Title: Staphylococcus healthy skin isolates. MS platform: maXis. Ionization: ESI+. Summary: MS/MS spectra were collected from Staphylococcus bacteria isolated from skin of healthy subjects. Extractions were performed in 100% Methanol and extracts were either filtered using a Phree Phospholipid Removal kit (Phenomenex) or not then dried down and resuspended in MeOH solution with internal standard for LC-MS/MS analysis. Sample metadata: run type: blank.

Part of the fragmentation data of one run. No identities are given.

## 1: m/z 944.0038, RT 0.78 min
mass:
569.7219,572.6487,676.9565,793.7214,943.9948
Height:
6,9,7,2,100

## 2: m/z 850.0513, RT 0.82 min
mass:
245.9359,317.9622,319.9420,675.9405,675.9838,807.8979,808.0019,808.9859,809.0163,850.0594
Height:
15,10,10,13,12,14,100,14,17,41

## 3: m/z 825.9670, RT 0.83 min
mass:
244.8700,245.8938,263.9137,265.9035,310.8885,337.9063,402.8147,693.9123,823.0370,825.9671
Height:
15,36,20,13,11,12,11,13,18,100

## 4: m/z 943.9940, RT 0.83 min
mass:
241.0378,382.8123,502.9235,508.9615,538.6907,564.8427,650.9113,696.5611,789.9137,902.3488
Height:
68,100,46,62,52,84,70,50,95,75

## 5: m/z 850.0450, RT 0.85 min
mass:
191.0807,319.9380,440.9936,451.9391,564.7960,675.9572,807.8962,808.0013,809.0105,850.0435
Height:
8,17,8,8,9,9,18,100,31,33

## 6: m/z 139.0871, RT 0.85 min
mass:
88.9546,92.0511,121.0718,139.0895
Height:
16,11,12,100

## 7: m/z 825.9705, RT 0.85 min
mass:
245.8954,254.9609,299.9190,310.8616,336.8975,337.8976,469.9140,559.9486,581.9492,825.9669
Height:
10,7,9,9,7,8,10,10,8,100

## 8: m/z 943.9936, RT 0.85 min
mass:
317.9326,424.4782,442.8085,501.7991,543.9943,672.9686,699.0727,748.6301,780.8217,943.9845
Height:
14,16,15,8,17,12,8,16,15,100

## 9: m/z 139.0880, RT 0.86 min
mass:
91.0587,111.9667,121.0748
Height:
60,54,100

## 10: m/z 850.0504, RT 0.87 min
mass:
166.0293,245.9413,279.9399,299.9276,543.9618,563.9828,675.9913,807.9227,807.9966,809.0078
Height:
10,9,12,9,9,9,10,23,100,18

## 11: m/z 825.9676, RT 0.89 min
mass:
263.9238,310.9546,350.9728,355.9479,358.8769,561.9504,581.8627,581.9373,583.9366,825.9595
Height:
15,12,11,14,12,11,11,11,16,100

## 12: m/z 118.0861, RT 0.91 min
mass:
90.9040,118.0889
Height:
24,100

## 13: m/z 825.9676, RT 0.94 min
mass:
244.8723,245.8957,253.9379,259.9482,357.8639,523.9620,580.9537,581.9426,693.9514,695.9467
Height:
39,37,41,38,39,36,42,47,100,41

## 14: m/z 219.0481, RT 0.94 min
mass:
141.0058,161.0997,184.1031,186.9853,191.1184,197.0163,209.0165,212.0639,219.0460
Height:
21,31,29,12,26,17,16,14,100

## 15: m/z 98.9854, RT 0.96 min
mass:
98.2376,98.9842
Height:
17,100

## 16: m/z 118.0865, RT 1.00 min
mass:
104.9461,118.0877
Height:
17,100

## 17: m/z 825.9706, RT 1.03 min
mass:
335.9084,337.9003,469.9231,581.9211,583.9440,588.9611,626.7755,693.9663,695.9384,825.9764
Height:
7,9,7,11,7,7,6,11,6,100

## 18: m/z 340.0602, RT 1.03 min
mass:
181.0247,216.9998,277.0180,304.2355,316.0139,323.2367,331.2031,340.0604
Height:
24,16,17,22,19,23,8,100

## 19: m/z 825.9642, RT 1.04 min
mass:
237.9362,245.9074,248.8960,263.9021,284.8907,357.9106,469.9348,581.9115,693.9656,825.9609
Height:
6,10,7,9,7,7,9,7,8,100

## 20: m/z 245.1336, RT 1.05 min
mass:
124.0831,161.9131,191.0660,221.0331,227.1607,229.1677,240.9162
Height:
100,35,43,75,72,51,51

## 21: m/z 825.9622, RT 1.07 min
mass:
243.8957,248.9142,263.8956,268.1131,341.9066,451.8909,503.9517,693.9506,694.9420,825.9644
Height:
7,7,9,5,5,5,5,11,5,100

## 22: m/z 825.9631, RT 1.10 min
mass:
250.8974,337.9066,419.9199,561.9371,581.8237,581.9238,585.8994,693.9671,783.9130,825.9631
Height:
6,8,6,10,11,8,7,7,9,100

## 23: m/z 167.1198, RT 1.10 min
mass:
84.9281,127.0329,139.0883,144.0220,162.0137,167.1210
Height:
10,5,16,7,20,100

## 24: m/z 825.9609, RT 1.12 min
mass:
229.9153,247.8916,261.9106,262.9398,415.9872,450.8711,581.8993,582.9142,693.9348,825.9612
Height:
8,14,11,10,10,9,15,14,15,100

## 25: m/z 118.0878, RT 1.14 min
mass:
88.9248,90.9033,94.9451,118.0851
Height:
17,17,15,100

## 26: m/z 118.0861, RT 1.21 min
mass:
91.0573,118.0882
Height:
4,100

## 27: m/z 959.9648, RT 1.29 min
mass:
185.0791,278.8295,290.9586,321.9388,404.7310,480.5223,506.9550,957.8249,957.9984,959.9609
Height:
25,18,18,19,22,19,16,19,100,24

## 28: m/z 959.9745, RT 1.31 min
mass:
83.0240,233.1085,321.9337,449.9307,480.4001,528.6510,568.7341,601.9373,957.9966,959.9698
Height:
23,19,19,24,23,23,20,20,100,35

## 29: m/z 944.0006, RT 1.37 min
mass:
220.1113,319.9266,339.2776,443.2165,467.9030,566.8961,617.1566,657.8351,731.1896,940.9261
Height:
100,71,80,93,51,49,51,64,57,64

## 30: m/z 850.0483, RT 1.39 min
mass:
248.9188,256.9679,451.9574,583.9661,655.9724,675.9500,675.9794,808.0068,809.0110,850.0453
Height:
10,7,7,11,10,11,9,100,22,29

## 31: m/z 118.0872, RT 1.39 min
mass:
86.8428,118.0837
Height:
4,100

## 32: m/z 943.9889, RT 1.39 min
mass:
185.8569,260.8801,267.1137,328.9657,388.7643,480.4799,554.8690,584.9158,812.1943,943.9874
Height:
10,7,6,12,10,9,6,6,9,100

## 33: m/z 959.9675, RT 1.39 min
mass:
229.9247,237.9854,253.1439,352.8879,375.9658,640.0157,711.1617,825.9963,957.9822,959.9807
Height:
13,23,16,12,16,13,20,20,100,48

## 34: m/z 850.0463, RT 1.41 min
mass:
234.9680,299.9289,543.9778,583.9593,675.9047,675.9763,807.8823,808.0072,809.0213,850.0518
Height:
8,13,14,11,17,17,9,100,21,69

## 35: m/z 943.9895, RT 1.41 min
mass:
115.0444,235.1012,267.1138,274.8293,514.9898,527.8952,848.9601,883.1781,901.9831,944.0009
Height:
21,11,10,10,15,14,12,12,10,100

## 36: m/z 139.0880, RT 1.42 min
mass:
92.0577,96.0728,109.0816,120.0188,121.0731,139.0882
Height:
2,8,11,7,13,100

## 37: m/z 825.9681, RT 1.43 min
mass:
185.9107,228.9101,249.0168,260.9207,339.8962,539.9031,693.9600,789.8871,823.0031,825.9744
Height:
13,11,14,11,18,21,18,11,11,100

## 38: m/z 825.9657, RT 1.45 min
mass:
242.8753,245.8917,251.0810,254.8154,436.9429,469.9194,581.8250,581.9241,693.9539,825.9589
Height:
10,16,10,11,11,25,11,11,24,100

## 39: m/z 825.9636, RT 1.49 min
mass:
220.1133,233.1429,315.8966,321.9337,449.9180,500.9196,552.9144,693.9338,806.8960,825.9632
Height:
7,8,14,19,16,8,7,8,9,100

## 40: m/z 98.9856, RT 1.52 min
mass:
98.9872,99.0802
Height:
100,23

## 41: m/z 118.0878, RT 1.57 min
mass:
91.0544,118.0875
Height:
25,100

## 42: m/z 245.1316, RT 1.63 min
mass:
120.0888,154.0755,158.9795,172.1208,185.0635
Height:
100,69,54,46,78

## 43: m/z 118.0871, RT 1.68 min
mass:
118.0876,118.2529
Height:
100,16

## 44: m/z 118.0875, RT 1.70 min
mass:
76.9361,118.0870
Height:
11,100

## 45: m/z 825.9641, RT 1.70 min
mass:
203.8827,245.8942,245.9183,247.8906,357.9081,581.9319,678.9875,695.9474,822.0195,825.9743
Height:
11,9,8,7,20,13,8,10,12,100

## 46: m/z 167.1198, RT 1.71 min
mass:
99.1037,120.0901,120.9783,121.0820,167.1179
Height:
5,25,25,38,100

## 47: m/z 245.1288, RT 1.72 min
mass:
109.0701,121.0836,185.0806,203.0535,245.1267
Height:
28,24,27,25,100

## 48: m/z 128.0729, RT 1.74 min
mass:
122.9899,128.0708
Height:
24,100

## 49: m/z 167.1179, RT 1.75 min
mass:
125.9787,149.1095,162.0079,167.1214
Height:
25,23,22,100

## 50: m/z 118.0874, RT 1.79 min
mass:
117.0764,118.0337,118.0582,118.0852
Height:
12,12,9,100

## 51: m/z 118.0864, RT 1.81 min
mass:
90.9003,118.0859
Height:
10,100

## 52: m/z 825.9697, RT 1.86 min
mass:
190.8514,245.8970,348.9753,359.9171,427.9158,469.9181,581.9386,675.9939,677.9481,825.9778
Height:
12,13,14,12,12,28,21,12,16,100

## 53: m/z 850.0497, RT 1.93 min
mass:
286.1509,299.9016,409.8841,451.9579,563.9681,564.9349,675.8773,807.9965,809.0155,850.0441
Height:
8,7,7,9,12,10,8,100,14,45

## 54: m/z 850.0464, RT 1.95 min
mass:
359.9524,411.9512,543.9691,563.9539,675.9830,676.9789,693.9938,808.0037,809.0093,850.0560
Height:
7,8,16,8,17,7,7,100,15,18

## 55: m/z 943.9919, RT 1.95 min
mass:
219.1102,320.9214,418.7638,442.7733,454.9299,540.7789,649.6978,655.9730,789.9672,943.9864
Height:
14,11,10,10,14,8,10,9,8,100

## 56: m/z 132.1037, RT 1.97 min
mass:
86.0935,87.1006,97.9860,113.0613,122.0223,132.1016
Height:
52,17,11,12,16,100

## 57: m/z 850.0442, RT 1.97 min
mass:
227.9320,233.1246,339.9590,431.9420,492.9611,675.9780,807.8226,807.9976,809.0134,850.0468
Height:
11,7,6,9,6,8,7,100,20,19

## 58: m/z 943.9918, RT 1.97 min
mass:
360.9983,403.2272,412.7157,500.6610,516.1138,603.8917,662.7913,717.0933,828.8954,943.9998
Height:
12,9,10,9,9,8,11,10,10,100

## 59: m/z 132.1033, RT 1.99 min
mass:
86.0981,87.0807,106.0248,132.1010
Height:
82,16,16,100

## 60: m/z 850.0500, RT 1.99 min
mass:
236.9585,299.9226,317.9333,320.9146,543.9479,583.9864,675.9677,808.0043,809.0126,850.0604
Height:
9,10,9,12,12,10,18,100,27,27
